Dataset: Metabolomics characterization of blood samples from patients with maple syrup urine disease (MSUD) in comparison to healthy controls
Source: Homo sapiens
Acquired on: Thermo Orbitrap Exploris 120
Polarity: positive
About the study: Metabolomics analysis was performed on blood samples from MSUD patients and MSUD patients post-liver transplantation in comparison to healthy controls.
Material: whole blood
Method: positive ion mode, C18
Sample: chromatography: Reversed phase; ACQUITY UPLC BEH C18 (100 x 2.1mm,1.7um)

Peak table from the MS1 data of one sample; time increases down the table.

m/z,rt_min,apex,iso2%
230.8097,6.80,1.1e6,-
89.0713,6.80,9.9e5,-
317.7841,6.80,8.9e5,-
808.5820,6.81,2.5e6,-
718.5364,6.81,1.8e6,-
782.5066,6.81,7.7e5,-
114.0915,6.82,1.1e7,-
225.2088,6.82,8.2e6,-
241.2214,6.82,5.6e6,-
102.1241,6.82,2.7e6,-
241.8546,6.82,2.1e6,-
766.5326,6.82,1.4e6,-
165.9252,6.82,1.4e6,-
745.5553,6.82,1.1e6,-
400.7644,6.82,1.1e6,-
224.8918,6.82,1.0e6,-
427.1328,6.82,8.4e5,-
346.7266,6.82,8.0e5,-
82.0656,6.83,1.1e7,-
321.3144,6.83,6.6e6,-
619.6121,6.83,4.0e6,-
94.0454,6.83,3.6e6,-
102.1468,6.83,2.8e6,-
303.3040,6.83,1.8e6,-
257.8287,6.83,1.5e6,-
212.8386,6.83,1.4e6,-
110.0202,6.83,1.1e6,-
183.8963,6.83,1.0e6,-
161.0959,6.83,9.4e5,-
360.3223,6.83,8.8e5,-
297.8160,6.84,1.7e6,-
846.5381,6.84,1.5e6,-
379.1907,6.84,1.1e6,-
422.2689,6.84,7.8e5,-
102.1239,6.84,2.7e6,-
299.8131,6.84,2.0e6,-
925.6533,6.84,2.0e6,-
362.2406,6.84,2.0e6,-
340.2587,6.84,1.8e6,-
740.5180,6.84,1.6e6,-
288.7682,6.84,1.5e6,-
830.5644,6.84,1.5e6,-
249.1845,6.84,1.4e6,-
404.2057,6.84,1.3e6,-
783.5706,6.84,1.2e6,-
193.1194,6.84,1.1e6,-
82.5375,6.84,9.7e5,-
225.8807,6.84,9.1e5,-
183.0803,6.84,9.0e5,-
770.5666,6.84,8.5e5,-
154.8802,6.84,8.1e5,-
329.0042,6.84,7.9e5,-
435.3434,6.85,5.7e6,-
102.1088,6.85,2.6e6,-
282.1900,6.85,2.0e6,-
451.3173,6.85,2.0e6,-
475.3245,6.85,1.7e6,-
282.3022,6.85,1.4e6,-
227.1750,6.85,1.1e6,-
315.7871,6.86,2.0e6,-
320.1545,6.86,1.6e6,-
447.3431,6.86,1.1e6,-
357.7714,6.86,1.0e6,-
222.8675,6.86,9.7e5,-
271.8052,6.86,9.0e5,-
80.9483,6.87,1.1e7,-
84.0843,6.87,1.8e6,-
282.8502,6.87,1.4e6,-
198.8619,6.87,1.1e6,-
589.4338,6.87,9.7e5,-
281.8421,6.87,9.6e5,-
141.1133,6.87,9.6e5,-
502.3149,6.87,9.0e5,-
239.1612,6.88,1.8e6,-
197.8730,6.88,1.7e6,-
172.9562,6.88,1.4e6,-
419.2937,6.88,1.3e6,-
172.8513,6.88,1.2e6,-
329.7638,6.88,1.2e6,-
223.8837,6.88,1.2e6,-
474.6969,6.88,8.9e5,-
206.1384,6.88,8.4e5,-
313.7898,6.88,2.0e6,-
282.3634,6.88,1.9e6,-
389.7193,6.88,1.3e6,-
820.5230,6.88,1.2e6,-
273.8023,6.88,1.0e6,-
208.9181,6.88,1.0e6,-
135.0803,6.88,7.7e5,-
341.2215,6.89,4.8e6,-
225.1957,6.89,9.7e5,-
805.5533,6.89,9.4e5,-
505.6366,6.89,7.7e5,-
74.0969,6.90,2.9e6,-
495.2759,6.90,1.5e6,-
610.1824,6.90,1.2e6,-
488.3625,6.90,1.1e6,-
783.5140,6.90,1.0e6,-
298.2063,6.90,9.2e5,-
227.2059,6.91,3.3e6,-
